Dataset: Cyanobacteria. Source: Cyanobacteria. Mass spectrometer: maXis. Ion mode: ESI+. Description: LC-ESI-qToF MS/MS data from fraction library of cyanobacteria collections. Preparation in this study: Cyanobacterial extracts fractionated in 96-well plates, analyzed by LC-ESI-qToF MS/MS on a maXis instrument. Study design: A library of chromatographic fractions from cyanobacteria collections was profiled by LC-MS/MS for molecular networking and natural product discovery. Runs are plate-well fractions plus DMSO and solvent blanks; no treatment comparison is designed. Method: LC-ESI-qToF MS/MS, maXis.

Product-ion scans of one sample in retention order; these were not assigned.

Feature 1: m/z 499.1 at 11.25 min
above 30% of base peak: [227.0]
10-30%: [159.0, 294.9, 362.9, 430.9, 455.3, 456.3, 497.2, 497.3]
below 10%: [91.0, 175.0, 184.9, 228.0, 388.9, 439.2, 458.9, 463.3, 463.8, 496.5, 497.4, 497.5, 499.4]

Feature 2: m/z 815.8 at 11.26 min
above 30% of base peak: [815.5]
below 10%: [159.0, 201.0, 227.0, 337.9, 339.0, 341.2, 362.9, 386.3, 421.1, 438.5, 447.4, 460.9, 475.1, 508.9, 522.6, 650.9, 685.0, 811.5, 813.4, 815.6, 816.1]

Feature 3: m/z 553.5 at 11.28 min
above 30% of base peak: [497.3, 498.3, 508.5, 551.4]
10-30%: [122.1, 441.2, 509.5]
below 10%: [123.1, 216.9, 233.1, 250.3, 282.3, 442.2, 477.3, 482.3, 499.3, 502.9, 513.4, 550.6, 551.6, 551.8, 553.6]

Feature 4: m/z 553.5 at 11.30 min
above 30% of base peak: [497.3, 498.3, 508.5, 551.4]
10-30%: [226.9, 442.2, 509.5, 510.5, 550.6, 551.6]
below 10%: [186.1, 227.0, 256.3, 371.2, 417.7, 441.2, 499.3, 508.6, 534.6, 551.2, 553.3, 553.4]

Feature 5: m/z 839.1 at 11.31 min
above 30% of base peak: [227.0, 362.9]
10-30%: [159.0, 266.0, 430.9, 498.9, 566.9, 634.9, 702.9, 771.5]
below 10%: [172.1, 173.1, 201.0, 223.0, 363.9, 437.5, 496.0, 500.9, 605.9, 771.5, 837.6, 839.2]

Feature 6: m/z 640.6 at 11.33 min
above 30% of base peak: [136.1, 640.3, 640.4, 640.6]
10-30%: [209.0, 215.1, 226.9, 276.2, 283.3, 336.9, 341.0, 401.9, 439.1, 479.9, 537.1, 537.4, 573.3, 637.4, 638.2, 638.4, 638.7, 640.5]

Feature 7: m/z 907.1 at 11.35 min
above 30% of base peak: [226.9]
10-30%: [159.0, 227.9, 362.9, 430.9, 498.9, 702.9, 770.8, 903.6, 904.6]
below 10%: [252.9, 266.0, 269.0, 294.9, 355.2, 419.9, 469.3, 636.9, 702.4, 737.5, 771.9, 772.9]

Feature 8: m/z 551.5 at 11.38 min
above 30% of base peak: [508.5, 551.4]
10-30%: [463.3, 481.3, 482.3, 509.5, 551.5, 551.6, 551.8]
below 10%: [130.0, 140.1, 153.1, 245.1, 254.3, 320.0, 346.9, 414.3, 430.0, 465.3, 508.8, 529.0, 548.8]

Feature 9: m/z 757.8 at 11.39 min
above 30% of base peak: [757.5]
10-30%: [226.9, 413.1, 755.4, 757.5]
below 10%: [159.0, 201.0, 216.9, 266.0, 271.0, 294.9, 336.9, 371.1, 449.2, 465.0, 470.3, 488.9, 557.8, 627.0, 693.5, 754.5, 755.8]

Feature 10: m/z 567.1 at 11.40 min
above 30% of base peak: [159.0, 226.9, 362.9, 430.9]
10-30%: [91.0, 119.0, 122.1, 124.1, 128.4, 282.3, 288.3, 294.9, 431.0, 500.9, 523.4, 527.3, 530.5, 564.4, 565.3, 565.4, 567.3, 567.4]

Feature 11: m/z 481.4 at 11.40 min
above 30% of base peak: [481.3, 481.6]
10-30%: [441.3, 442.3]
below 10%: [229.3, 261.1, 271.2, 271.3, 303.2, 315.2, 333.3, 371.2, 411.2, 432.9, 438.3, 443.3, 465.5, 478.3, 478.5, 479.6, 481.1, 481.5]

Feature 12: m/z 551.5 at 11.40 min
above 30% of base peak: [481.3, 508.5, 551.4]
10-30%: [464.5, 509.5, 551.6, 551.8]
below 10%: [121.0, 122.1, 123.1, 130.2, 171.1, 244.1, 260.1, 268.3, 311.1, 466.5, 482.3, 548.4, 548.8, 549.4, 551.8]
